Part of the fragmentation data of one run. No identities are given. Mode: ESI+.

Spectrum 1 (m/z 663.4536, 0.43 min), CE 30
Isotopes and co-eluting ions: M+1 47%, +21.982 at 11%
peak_mz	rel_int
57.071	24
383.141	79
439.204	426
495.266	999
551.329	142

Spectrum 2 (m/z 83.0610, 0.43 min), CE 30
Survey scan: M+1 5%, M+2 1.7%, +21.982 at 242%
peak_mz	rel_int
55.055	7
56.050	55
83.061	999

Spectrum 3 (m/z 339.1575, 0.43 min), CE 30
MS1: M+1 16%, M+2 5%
peak_mz	rel_int
57.071	22
83.050	27
142.939	999
154.159	28
183.965	38
197.165	46
339.158	359

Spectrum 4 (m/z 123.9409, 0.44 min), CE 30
peak_mz	rel_int
83.061	999
107.061	233

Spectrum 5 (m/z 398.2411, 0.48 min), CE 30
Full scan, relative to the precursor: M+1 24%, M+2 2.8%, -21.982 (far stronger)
peak_mz	rel_int
398.242	999

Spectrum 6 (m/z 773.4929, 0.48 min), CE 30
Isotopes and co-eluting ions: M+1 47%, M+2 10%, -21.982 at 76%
peak_mz	rel_int
398.242	999

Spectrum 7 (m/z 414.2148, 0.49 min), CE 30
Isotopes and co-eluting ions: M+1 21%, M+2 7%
peak_mz	rel_int
414.215	999

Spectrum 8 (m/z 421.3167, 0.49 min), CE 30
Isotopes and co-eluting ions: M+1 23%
peak_mz	rel_int
376.260	999

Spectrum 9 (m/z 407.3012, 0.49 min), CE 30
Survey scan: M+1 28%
peak_mz	rel_int
376.260	999
390.275	26

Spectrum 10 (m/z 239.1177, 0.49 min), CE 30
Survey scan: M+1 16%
peak_mz	rel_int
120.081	114
239.118	999

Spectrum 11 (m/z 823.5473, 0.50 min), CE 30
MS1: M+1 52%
peak_mz	rel_int
231.149	79
388.239	999
403.262	89
448.296	157

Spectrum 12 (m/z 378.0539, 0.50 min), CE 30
peak_mz	rel_int
57.071	200
210.132	154
293.206	163
294.190	374
294.208	262
295.192	685
302.186	146
303.190	448
304.193	999
360.255	310

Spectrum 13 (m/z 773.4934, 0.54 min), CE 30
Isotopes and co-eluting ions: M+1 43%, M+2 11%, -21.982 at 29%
peak_mz	rel_int
398.242	999

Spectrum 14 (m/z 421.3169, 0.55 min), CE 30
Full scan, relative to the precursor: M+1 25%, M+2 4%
peak_mz	rel_int
376.260	999

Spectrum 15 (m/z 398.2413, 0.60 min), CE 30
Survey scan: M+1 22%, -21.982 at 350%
peak_mz	rel_int
119.086	6
398.242	999

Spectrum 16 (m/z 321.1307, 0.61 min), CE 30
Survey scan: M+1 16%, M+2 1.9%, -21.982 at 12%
peak_mz	rel_int
187.058	9
321.131	999

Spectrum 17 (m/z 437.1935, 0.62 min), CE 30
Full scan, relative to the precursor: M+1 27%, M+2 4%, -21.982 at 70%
peak_mz	rel_int
303.120	24
437.194	999

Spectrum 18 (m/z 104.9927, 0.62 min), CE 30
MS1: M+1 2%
peak_mz	rel_int
60.081	808
61.085	999
75.040	649
79.055	849

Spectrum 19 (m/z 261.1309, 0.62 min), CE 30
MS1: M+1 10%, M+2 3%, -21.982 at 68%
peak_mz	rel_int
261.131	999

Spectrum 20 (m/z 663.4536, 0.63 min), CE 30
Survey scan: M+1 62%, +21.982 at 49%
peak_mz	rel_int
57.071	29
383.141	79
439.204	425
495.266	999
551.329	140

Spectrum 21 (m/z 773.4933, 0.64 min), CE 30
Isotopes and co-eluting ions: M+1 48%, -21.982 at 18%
peak_mz	rel_int
398.242	999

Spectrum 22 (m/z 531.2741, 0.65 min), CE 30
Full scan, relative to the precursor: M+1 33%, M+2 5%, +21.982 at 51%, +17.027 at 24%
peak_mz	rel_int
119.086	999
133.065	130

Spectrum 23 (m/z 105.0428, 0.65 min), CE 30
peak_mz	rel_int
66.067	252
79.055	411
97.047	241
103.055	289
105.045	999

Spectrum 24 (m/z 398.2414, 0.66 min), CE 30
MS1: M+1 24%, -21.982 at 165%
peak_mz	rel_int
398.242	999

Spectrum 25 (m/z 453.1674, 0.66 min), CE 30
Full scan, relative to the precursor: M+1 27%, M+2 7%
peak_mz	rel_int
178.132	14
186.938	16
209.164	14
210.185	20
245.111	14
273.142	15
336.228	17
381.220	14
435.333	69
453.165	999

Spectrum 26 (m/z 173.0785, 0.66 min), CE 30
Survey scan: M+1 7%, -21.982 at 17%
peak_mz	rel_int
145.101	9
173.079	999

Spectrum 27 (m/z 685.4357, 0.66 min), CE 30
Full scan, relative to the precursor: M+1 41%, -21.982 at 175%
peak_mz	rel_int
670.414	6
685.437	999

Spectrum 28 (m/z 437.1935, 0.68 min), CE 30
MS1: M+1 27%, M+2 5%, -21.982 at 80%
peak_mz	rel_int
303.120	28
437.194	999

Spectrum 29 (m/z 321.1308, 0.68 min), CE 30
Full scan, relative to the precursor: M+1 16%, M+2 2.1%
peak_mz	rel_int
187.058	11
321.131	999

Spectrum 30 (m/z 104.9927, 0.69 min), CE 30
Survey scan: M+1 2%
peak_mz	rel_int
57.026	578
60.081	745
63.045	575
68.908	561
79.055	999
85.883	628
103.055	799

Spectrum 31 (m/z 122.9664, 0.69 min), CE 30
peak_mz	rel_int
78.035	158
80.050	999
96.045	207
106.029	120

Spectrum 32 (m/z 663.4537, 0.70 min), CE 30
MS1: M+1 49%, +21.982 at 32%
peak_mz	rel_int
57.071	28
383.141	76
439.204	418
495.266	999
551.329	141

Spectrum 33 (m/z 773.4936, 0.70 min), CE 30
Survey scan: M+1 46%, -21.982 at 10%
peak_mz	rel_int
398.242	999

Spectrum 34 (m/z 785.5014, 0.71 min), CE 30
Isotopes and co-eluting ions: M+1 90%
peak_mz	rel_int
123.056	995
383.141	21
439.203	203
495.266	999
551.329	372
607.391	57

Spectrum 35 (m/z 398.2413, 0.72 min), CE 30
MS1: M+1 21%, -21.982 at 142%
peak_mz	rel_int
398.242	999

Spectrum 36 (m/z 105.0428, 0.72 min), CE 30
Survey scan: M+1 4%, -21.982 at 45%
peak_mz	rel_int
75.927	387
79.055	386
85.887	353
103.055	384
105.045	999

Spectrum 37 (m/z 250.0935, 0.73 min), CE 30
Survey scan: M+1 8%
peak_mz	rel_int
136.062	999
250.094	98

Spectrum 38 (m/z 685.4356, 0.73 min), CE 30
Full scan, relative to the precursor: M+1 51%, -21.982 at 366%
peak_mz	rel_int
670.412	5
685.436	999

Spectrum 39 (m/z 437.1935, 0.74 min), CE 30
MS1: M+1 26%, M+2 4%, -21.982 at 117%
peak_mz	rel_int
303.120	24
437.194	999

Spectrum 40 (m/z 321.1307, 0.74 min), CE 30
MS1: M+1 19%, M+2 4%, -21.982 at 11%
peak_mz	rel_int
187.058	11
321.131	999

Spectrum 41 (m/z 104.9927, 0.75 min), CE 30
peak_mz	rel_int
62.016	464
78.917	623
79.055	999

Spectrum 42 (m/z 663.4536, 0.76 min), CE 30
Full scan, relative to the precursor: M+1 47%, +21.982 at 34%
peak_mz	rel_int
57.071	26
383.141	80
439.203	421
495.266	999
551.329	141

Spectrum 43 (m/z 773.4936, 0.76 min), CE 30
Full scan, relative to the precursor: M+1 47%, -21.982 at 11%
peak_mz	rel_int
398.242	999

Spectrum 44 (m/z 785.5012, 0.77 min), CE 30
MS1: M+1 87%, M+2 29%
peak_mz	rel_int
123.056	949
439.203	206
495.266	999
551.329	372
607.391	60

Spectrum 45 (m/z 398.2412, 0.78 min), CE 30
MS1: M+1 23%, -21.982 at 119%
peak_mz	rel_int
398.242	999

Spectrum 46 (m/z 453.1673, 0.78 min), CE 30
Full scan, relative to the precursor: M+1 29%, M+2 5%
peak_mz	rel_int
89.060	35
133.086	26
152.099	15
160.189	14
210.184	52
227.166	18
227.210	26
345.177	15
435.330	22
453.165	999

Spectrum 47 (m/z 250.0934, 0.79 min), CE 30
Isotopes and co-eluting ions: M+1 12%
peak_mz	rel_int
136.062	999
250.094	90

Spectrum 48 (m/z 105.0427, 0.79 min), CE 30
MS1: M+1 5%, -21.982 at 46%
peak_mz	rel_int
53.235	206
57.181	206
68.243	217
77.360	233
81.805	205
87.673	198
97.203	209
105.045	999

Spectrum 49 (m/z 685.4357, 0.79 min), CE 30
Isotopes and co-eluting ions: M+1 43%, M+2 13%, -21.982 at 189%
peak_mz	rel_int
670.412	7
685.436	999

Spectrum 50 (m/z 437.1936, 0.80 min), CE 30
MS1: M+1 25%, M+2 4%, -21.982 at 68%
peak_mz	rel_int
303.120	24
437.194	999

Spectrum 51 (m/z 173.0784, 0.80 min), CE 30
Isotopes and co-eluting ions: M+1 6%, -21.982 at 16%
peak_mz	rel_int
57.071	6
72.081	6
130.159	10
131.086	6
145.101	7
173.079	999

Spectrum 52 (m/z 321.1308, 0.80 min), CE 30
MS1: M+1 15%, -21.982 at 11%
peak_mz	rel_int
187.058	14
321.131	999

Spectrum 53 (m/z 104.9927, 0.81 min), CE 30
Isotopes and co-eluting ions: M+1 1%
peak_mz	rel_int
59.069	826
61.085	913
62.028	893
79.055	999

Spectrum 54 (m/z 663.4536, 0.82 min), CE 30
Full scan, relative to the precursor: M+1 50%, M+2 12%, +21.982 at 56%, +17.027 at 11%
peak_mz	rel_int
57.071	28
383.141	80
439.204	419
495.266	999
551.329	139

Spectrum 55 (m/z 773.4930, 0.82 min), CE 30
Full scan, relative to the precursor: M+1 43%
peak_mz	rel_int
398.242	999

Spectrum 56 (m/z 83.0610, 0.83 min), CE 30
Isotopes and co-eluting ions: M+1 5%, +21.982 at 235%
peak_mz	rel_int
55.055	19
56.050	35
83.061	999

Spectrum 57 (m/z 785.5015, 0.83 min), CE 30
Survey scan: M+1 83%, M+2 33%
peak_mz	rel_int
80.050	22
123.056	999
383.141	23
439.203	219
495.266	989
551.329	358
607.391	57

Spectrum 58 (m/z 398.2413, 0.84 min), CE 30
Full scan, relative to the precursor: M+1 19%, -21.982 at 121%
peak_mz	rel_int
398.242	999

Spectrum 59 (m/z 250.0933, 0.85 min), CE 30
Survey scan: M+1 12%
peak_mz	rel_int
136.062	999
250.094	89

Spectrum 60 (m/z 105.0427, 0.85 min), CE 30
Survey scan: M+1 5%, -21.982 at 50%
peak_mz	rel_int
54.017	116
60.082	112
79.055	124
105.045	999

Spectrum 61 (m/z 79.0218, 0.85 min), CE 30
peak_mz	rel_int
61.011	227
62.019	64
62.991	26
63.999	602
79.022	999

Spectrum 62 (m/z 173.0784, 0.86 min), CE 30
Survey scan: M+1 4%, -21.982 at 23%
peak_mz	rel_int
130.159	9
145.101	5
173.079	999

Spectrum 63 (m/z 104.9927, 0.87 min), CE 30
peak_mz	rel_int
79.055	999

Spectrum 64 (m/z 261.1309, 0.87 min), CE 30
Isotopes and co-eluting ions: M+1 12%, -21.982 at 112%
peak_mz	rel_int
261.131	999

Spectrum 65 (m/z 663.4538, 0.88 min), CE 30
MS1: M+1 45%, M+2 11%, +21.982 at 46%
peak_mz	rel_int
57.071	26
383.141	84
439.203	424
495.266	999
551.329	137

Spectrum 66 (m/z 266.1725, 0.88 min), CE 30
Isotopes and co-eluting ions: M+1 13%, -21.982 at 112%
peak_mz	rel_int
136.062	13
266.173	999

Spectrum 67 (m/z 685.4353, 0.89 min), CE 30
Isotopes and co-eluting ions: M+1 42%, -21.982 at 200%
peak_mz	rel_int
670.411	6
685.436	999

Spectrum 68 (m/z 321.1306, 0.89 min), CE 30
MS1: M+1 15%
peak_mz	rel_int
187.058	26
321.131	999

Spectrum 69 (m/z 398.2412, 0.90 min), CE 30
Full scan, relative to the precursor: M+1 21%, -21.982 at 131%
peak_mz	rel_int
398.242	999

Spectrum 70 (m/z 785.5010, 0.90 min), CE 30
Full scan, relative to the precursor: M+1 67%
peak_mz	rel_int
123.056	999
439.203	192
495.266	928
551.329	358
607.392	52

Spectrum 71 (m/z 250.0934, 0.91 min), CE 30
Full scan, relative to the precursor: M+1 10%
peak_mz	rel_int
136.062	999
250.094	93

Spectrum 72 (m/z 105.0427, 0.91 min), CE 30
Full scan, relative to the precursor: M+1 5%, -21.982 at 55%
peak_mz	rel_int
60.082	162
79.055	212
105.045	999

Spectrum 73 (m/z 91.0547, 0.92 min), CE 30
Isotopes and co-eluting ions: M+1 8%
peak_mz	rel_int
65.039	182
91.055	999

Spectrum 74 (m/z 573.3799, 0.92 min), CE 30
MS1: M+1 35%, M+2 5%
peak_mz	rel_int
91.055	331
106.066	30
181.101	81
198.128	999

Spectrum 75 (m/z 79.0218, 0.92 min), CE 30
peak_mz	rel_int
61.011	227
62.019	62
62.991	26
63.999	629
79.022	999

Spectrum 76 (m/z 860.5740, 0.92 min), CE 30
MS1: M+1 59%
peak_mz	rel_int
91.055	621
106.066	48
181.101	124
198.128	999

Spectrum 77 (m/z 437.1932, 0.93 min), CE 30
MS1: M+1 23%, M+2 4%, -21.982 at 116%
peak_mz	rel_int
303.120	27
437.194	999

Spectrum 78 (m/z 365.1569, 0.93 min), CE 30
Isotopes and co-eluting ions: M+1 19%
peak_mz	rel_int
231.084	23
365.157	999

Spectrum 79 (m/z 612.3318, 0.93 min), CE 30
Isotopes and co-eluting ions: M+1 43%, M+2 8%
peak_mz	rel_int
91.055	455
106.066	39
181.101	97
198.128	999

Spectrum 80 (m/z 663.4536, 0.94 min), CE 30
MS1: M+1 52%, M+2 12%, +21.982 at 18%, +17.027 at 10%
peak_mz	rel_int
57.071	34
383.141	81
439.203	422
495.266	999
551.328	135

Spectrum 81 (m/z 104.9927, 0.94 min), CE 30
peak_mz	rel_int
59.069	830
61.085	925
80.991	999
98.098	980

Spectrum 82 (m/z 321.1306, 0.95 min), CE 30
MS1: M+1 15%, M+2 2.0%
peak_mz	rel_int
187.058	10
321.131	999

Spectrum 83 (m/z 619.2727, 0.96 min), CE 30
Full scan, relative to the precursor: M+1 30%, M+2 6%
peak_mz	rel_int
321.131	999

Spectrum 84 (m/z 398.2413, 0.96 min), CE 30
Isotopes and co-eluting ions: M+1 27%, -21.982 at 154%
peak_mz	rel_int
398.242	999

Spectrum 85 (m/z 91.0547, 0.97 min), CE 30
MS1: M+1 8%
peak_mz	rel_int
65.039	172
91.055	999

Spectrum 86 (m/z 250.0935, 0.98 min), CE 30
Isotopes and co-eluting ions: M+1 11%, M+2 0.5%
peak_mz	rel_int
136.062	999
250.094	95

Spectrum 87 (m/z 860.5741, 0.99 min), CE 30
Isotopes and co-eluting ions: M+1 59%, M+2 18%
peak_mz	rel_int
91.055	595
106.066	45
181.101	115
198.128	999

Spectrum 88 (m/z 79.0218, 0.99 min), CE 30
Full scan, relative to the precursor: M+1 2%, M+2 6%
peak_mz	rel_int
61.011	239
62.019	64
62.991	30
63.999	646
79.022	999

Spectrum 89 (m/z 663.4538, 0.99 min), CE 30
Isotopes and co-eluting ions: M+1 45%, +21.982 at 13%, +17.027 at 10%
peak_mz	rel_int
57.071	26
383.141	85
439.203	416
495.266	999
551.329	139

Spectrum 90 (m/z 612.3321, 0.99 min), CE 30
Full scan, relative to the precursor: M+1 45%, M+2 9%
peak_mz	rel_int
91.055	403
106.066	32
181.101	92
198.128	999

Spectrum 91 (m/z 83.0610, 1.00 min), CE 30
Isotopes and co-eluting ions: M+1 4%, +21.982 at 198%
peak_mz	rel_int
55.055	26
56.050	38
83.061	999

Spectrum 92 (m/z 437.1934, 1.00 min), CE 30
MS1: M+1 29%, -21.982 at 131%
peak_mz	rel_int
303.120	28
437.194	999

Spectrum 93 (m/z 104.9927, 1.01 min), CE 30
peak_mz	rel_int
69.010	582
77.944	706
79.055	999

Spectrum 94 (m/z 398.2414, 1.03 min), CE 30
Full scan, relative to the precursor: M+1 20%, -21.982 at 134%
peak_mz	rel_int
398.242	999

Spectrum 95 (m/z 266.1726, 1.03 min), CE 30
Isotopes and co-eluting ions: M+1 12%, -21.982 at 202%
peak_mz	rel_int
136.062	21
266.173	999

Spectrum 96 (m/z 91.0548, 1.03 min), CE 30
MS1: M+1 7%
peak_mz	rel_int
65.039	181
91.055	999

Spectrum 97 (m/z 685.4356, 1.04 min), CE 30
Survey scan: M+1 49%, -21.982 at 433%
peak_mz	rel_int
670.412	6
685.436	999

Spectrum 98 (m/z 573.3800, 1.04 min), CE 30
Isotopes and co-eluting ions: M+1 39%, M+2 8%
peak_mz	rel_int
91.055	326
106.066	28
181.101	84
198.128	999

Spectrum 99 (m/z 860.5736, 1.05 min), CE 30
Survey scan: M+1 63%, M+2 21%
peak_mz	rel_int
91.055	625
106.066	48
181.101	122
198.128	999

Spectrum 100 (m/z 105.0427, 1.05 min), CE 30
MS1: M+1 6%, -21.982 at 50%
peak_mz	rel_int
60.289	995
61.505	915
71.568	999
74.605	875
87.414	951
89.328	911
92.925	923

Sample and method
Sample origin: Mus musculus
MS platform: Thermo Q Exactive HF-X Orbitrap
Sample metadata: genotype: wild type; extract: acetonitrile/methanol/water 4/4/2; material: Liver; method: HILIC positive mode; treatment: fed (control); chromatography: HILIC; Merck ZIC-HILIC (2.1x100 mm, 3.5 μm)
Project: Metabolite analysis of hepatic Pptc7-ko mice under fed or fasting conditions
